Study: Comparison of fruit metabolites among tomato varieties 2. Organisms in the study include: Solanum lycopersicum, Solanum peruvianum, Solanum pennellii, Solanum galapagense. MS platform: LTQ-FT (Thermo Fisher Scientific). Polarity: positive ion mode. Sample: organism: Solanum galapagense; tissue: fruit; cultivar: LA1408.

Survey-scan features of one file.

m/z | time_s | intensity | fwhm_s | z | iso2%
546.784 | 1338 | 1.7e5 | 8 | - | -
636.413 | 1338 | 1.5e5 | 8 | - | -
435.129 | 1344 | 4.2e5 | 10 | 1 | -
235.181 | 1344 | 3.7e5 | 42 | 1 | -
810.417 | 1350 | 2.0e5 | 97 | - | -
330.134 | 1351 | 2.8e5 | 9 | 1 | -
376.038 | 1355 | 4.0e5 | 41 | - | -
235.180 | 1355 | 3.7e5 | 26 | - | -
447.129 | 1355 | 2.5e5 | 10 | 1 | -
376.039 | 1361 | 3.8e5 | 13 | - | -
1181.596 | 1365 | 7.4e5 | 11 | 1 | 19
969.400 | 1365 | 1.3e5 | 9 | 1 | -
380.033 | 1368 | 1.1e5 | 73 | 1 | -
609.282 | 1370 | 3.7e5 | 59 | - | -
477.139 | 1372 | 1.1e5 | 8 | - | -
342.133 | 1374 | 1.7e6 | 7 | 1 | -
342.136 | 1379 | 1.4e5 | 13 | - | -
1048.572 | 1381 | 6.6e5 | 7 | 1 | 15
1106.542 | 1381 | 4.0e5 | 11 | 1 | 17
524.789 | 1381 | 3.9e5 | 7 | 2 | -
592.422 | 1381 | 3.9e5 | 7 | 1 | -
378.036 | 1381 | 3.8e5 | 16 | - | -
553.774 | 1381 | 2.9e5 | 11 | 2 | -
650.392 | 1381 | 2.6e5 | 11 | 1 | -
533.302 | 1381 | 1.1e5 | 7 | - | -
235.181 | 1382 | 3.9e5 | 39 | 1 | -
376.039 | 1384 | 4.1e5 | 21 | - | -
810.918 | 1384 | 1.7e5 | 97 | - | -
679.299 | 1388 | 4.3e5 | 7 | 1 | -
1092.745 | 1391 | 5.4e5 | 14 | - | -
1093.253 | 1395 | 4.2e6 | 10 | 2 | -
1093.007 | 1395 | 2.5e6 | 7 | 2 | -
1092.987 | 1395 | 1.4e6 | 10 | - | -
1092.761 | 1395 | 7.7e5 | 7 | - | -
1457.022 | 1395 | 3.3e5 | 7 | 3 | -
376.041 | 1395 | 2.3e5 | 12 | - | -
1093.539 | 1395 | 1.4e5 | 7 | - | -
142.098 | 1397 | 1.3e5 | 16 | - | -
435.130 | 1402 | 4.0e5 | 11 | 1 | -
1108.253 | 1402 | 2.9e5 | 7 | - | -
1107.750 | 1404 | 6.6e5 | 8 | 1 | -
1107.003 | 1404 | 2.1e5 | 8 | - | -
679.298 | 1408 | 3.3e6 | 7 | 1 | 6
679.284 | 1408 | 4.7e5 | 7 | 1 | -
1192.554 | 1408 | 1.1e5 | 7 | 2 | -
457.208 | 1410 | 1.5e5 | 8 | - | -
376.040 | 1413 | 3.5e5 | 6 | - | -
521.131 | 1413 | 2.9e5 | 8 | 1 | -
1164.042 | 1414 | 1.1e6 | 8 | 2 | -
1163.793 | 1414 | 6.7e5 | 8 | 2 | -
1163.546 | 1414 | 2.5e5 | 8 | - | -
931.637 | 1414 | 1.6e5 | 7 | - | -
1260.088 | 1414 | 1.5e5 | 7 | 2 | -
931.437 | 1414 | 1.4e5 | 8 | - | -
1260.337 | 1414 | 1.3e5 | 7 | - | -
235.181 | 1418 | 3.8e5 | 25 | - | -
551.139 | 1427 | 3.3e5 | 8 | 1 | -
235.180 | 1429 | 3.7e5 | 34 | 1 | -
380.033 | 1429 | 1.1e5 | 81 | - | -
235.181 | 1433 | 3.5e5 | 15 | 1 | -
677.281 | 1435 | 2.3e5 | 8 | 1 | -
376.038 | 1437 | 4.1e5 | 98 | - | -
427.160 | 1439 | 1.3e5 | 6 | - | -
235.180 | 1476 | 3.7e5 | 31 | - | -
380.032 | 1478 | 1.3e5 | 124 | - | -
235.180 | 1489 | 3.6e5 | 19 | - | -
807.344 | 1491 | 5.0e5 | 10 | 1 | 10
224.186 | 1501 | 1.5e5 | 11 | 1 | -
235.180 | 1503 | 3.5e5 | 21 | - | -
509.295 | 1503 | 1.0e5 | 11 | 1 | -
807.343 | 1510 | 2.2e6 | 10 | 1 | 10
378.036 | 1510 | 3.6e5 | 11 | - | -
376.039 | 1512 | 3.7e5 | 6 | - | -
235.181 | 1532 | 3.5e5 | 7 | - | -
235.180 | 1539 | 3.6e5 | 29 | 1 | -
619.207 | 1539 | 2.1e5 | 10 | 1 | -
965.458 | 1539 | 2.0e5 | 8 | 1 | -
411.165 | 1539 | 1.0e5 | 8 | - | -
284.128 | 1547 | 1.4e5 | 9 | 1 | -
314.138 | 1567 | 1.1e5 | 7 | - | -
314.138 | 1571 | 2.5e5 | 9 | 1 | -
235.180 | 1578 | 3.6e5 | 23 | 1 | -
235.181 | 1584 | 3.4e5 | 9 | 1 | -
541.264 | 1585 | 2.0e5 | 8 | 1 | -
235.180 | 1591 | 3.7e5 | 34 | - | -
380.032 | 1591 | 1.3e5 | 66 | - | -
235.181 | 1595 | 3.1e5 | 8 | - | -
235.181 | 1606 | 3.2e5 | 8 | 1 | -
235.180 | 1617 | 3.6e5 | 17 | - | -
610.284 | 1619 | 1.7e5 | 292 | - | -
235.181 | 1621 | 3.2e5 | 8 | - | -
235.180 | 1638 | 3.8e5 | 23 | - | -
609.280 | 1656 | 4.9e5 | 292 | - | -
235.180 | 1656 | 3.7e5 | 27 | 1 | -
810.414 | 1658 | 2.3e5 | 297 | 2 | -
380.033 | 1673 | 1.2e5 | 14 | - | -
235.180 | 1675 | 3.7e5 | 23 | - | -
235.181 | 1679 | 3.7e5 | 8 | - | -
235.181 | 1689 | 3.3e5 | 7 | - | -
273.071 | 1692 | 2.1e5 | 5 | - | -
